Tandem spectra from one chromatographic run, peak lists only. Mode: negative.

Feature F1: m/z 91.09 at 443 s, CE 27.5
very strong (60-100%): 91.00. medium (5-25%): 59.00, 70.87. weak (0-5%): 88.89.

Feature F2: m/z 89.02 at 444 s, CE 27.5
very strong (60-100%): 88.96. medium (5-25%): 88.09.

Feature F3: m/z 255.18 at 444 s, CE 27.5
very strong (60-100%): 236.92. strong (25-60%): 255.22. medium (5-25%): 211.06, 235.79, 238.13, 245.05, 246.60. weak (0-5%): 183.78, 196.04, 211.89, 226.96, 233.05, 233.88, 245.75.

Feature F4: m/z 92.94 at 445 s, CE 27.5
very strong (60-100%): 92.94.

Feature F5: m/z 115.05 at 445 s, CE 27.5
very strong (60-100%): 114.98. weak (0-5%): 70.95, 87.07, 97.01.

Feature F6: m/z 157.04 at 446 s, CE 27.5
very strong (60-100%): 157.04. medium (5-25%): 112.95. weak (0-5%): 71.15, 99.01, 110.85, 116.90, 126.05, 127.19, 127.90, 129.15, 130.16, 138.15, 139.06.

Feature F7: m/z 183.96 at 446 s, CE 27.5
very strong (60-100%): 88.97, 138.98, 164.95. medium (5-25%): 56.88, 87.10, 100.99, 109.20, 112.06, 124.17, 124.97, 139.94, 153.96, 154.95, 165.95.

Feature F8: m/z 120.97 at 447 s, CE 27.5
very strong (60-100%): 120.91. weak (0-5%): 77.04, 93.02.

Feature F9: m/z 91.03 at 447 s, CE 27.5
very strong (60-100%): 90.93. medium (5-25%): 59.03, 70.95. weak (0-5%): 88.97.

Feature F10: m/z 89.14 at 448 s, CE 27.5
very strong (60-100%): 88.93. medium (5-25%): 87.84.

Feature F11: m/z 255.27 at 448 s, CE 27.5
very strong (60-100%): 236.87. strong (25-60%): 211.14. medium (5-25%): 167.12, 197.04, 225.58, 234.10, 235.87, 245.77, 255.18. weak (0-5%): 192.22, 194.21, 207.21, 211.88, 237.91.

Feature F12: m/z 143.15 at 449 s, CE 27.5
very strong (60-100%): 142.98. medium (5-25%): 98.92. weak (0-5%): 114.77, 125.15.

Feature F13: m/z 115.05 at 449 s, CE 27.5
very strong (60-100%): 115.06. weak (0-5%): 71.01, 87.12, 97.04.

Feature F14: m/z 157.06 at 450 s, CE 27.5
very strong (60-100%): 157.02. medium (5-25%): 113.08, 138.98. weak (0-5%): 58.93, 74.96, 87.04, 94.69, 97.16, 99.06, 111.95, 116.89, 128.04, 129.05, 137.88.

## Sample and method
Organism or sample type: Rattus norvegicus
Acquired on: Thermo Q Exactive Orbitrap
Sample: material: brain tissue; method: negative mode, reversed phase C18-PFP; chromatography: Reversed phase; ACE Excel 2 C18-PFP (100 x 2.1mm, 2um)
Study: Cocaine administration and withdrawal
